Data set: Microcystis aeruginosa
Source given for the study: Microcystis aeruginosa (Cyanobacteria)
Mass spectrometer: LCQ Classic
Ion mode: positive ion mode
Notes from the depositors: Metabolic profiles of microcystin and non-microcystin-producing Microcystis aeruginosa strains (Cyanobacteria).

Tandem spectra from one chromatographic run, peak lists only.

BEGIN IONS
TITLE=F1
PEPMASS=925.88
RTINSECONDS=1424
322.1465 55
354.7540 50
355.8357 17
370.7526 8
381.3824 25
428.7449 100
429.6936 82
445.4285 17
518.5886 8
519.5002 38
675.8965 12
839.7426 11
840.3955 16
841.0914 12
862.2869 7
865.3438 15
889.5060 83
908.2291 21
END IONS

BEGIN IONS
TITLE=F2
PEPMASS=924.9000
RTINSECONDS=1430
280.9220 23
298.0602 41
340.8579 25
381.3983 56
428.7340 100
445.6736 12
515.1194 11
577.2502 10
642.0906 13
701.6699 13
722.6143 12
795.0703 15
839.3982 13
865.3197 22
866.6741 13
867.7198 83
888.1724 89
888.9255 14
END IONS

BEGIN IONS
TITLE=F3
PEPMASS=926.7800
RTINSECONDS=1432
354.6652 39
358.9788 25
370.3170 21
381.9775 11
383.0798 13
428.9171 57
429.7170 43
430.6808 100
446.2068 18
502.7056 28
576.7468 20
634.3040 16
654.5461 16
722.2603 15
750.7057 16
759.0320 43
799.2273 33
890.3552 52
END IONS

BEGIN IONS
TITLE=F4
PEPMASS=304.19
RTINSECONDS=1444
90.9982 17
135.8920 3
212.0938 100
270.9089 3
END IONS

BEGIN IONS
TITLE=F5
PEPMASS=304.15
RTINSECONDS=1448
90.9931 22
212.0648 100
END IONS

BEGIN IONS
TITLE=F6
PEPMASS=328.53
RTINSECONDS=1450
275.0981 42
285.2365 58
302.9743 100
END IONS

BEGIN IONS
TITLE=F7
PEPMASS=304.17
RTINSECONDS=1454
90.9617 28
212.0580 100
299.6732 6
END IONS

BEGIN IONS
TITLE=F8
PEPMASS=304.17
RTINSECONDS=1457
90.9638 27
212.0775 100
276.4969 6
END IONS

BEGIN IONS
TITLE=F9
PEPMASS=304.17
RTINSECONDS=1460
91.0981 7
212.1534 100
213.9857 7
271.0800 7
END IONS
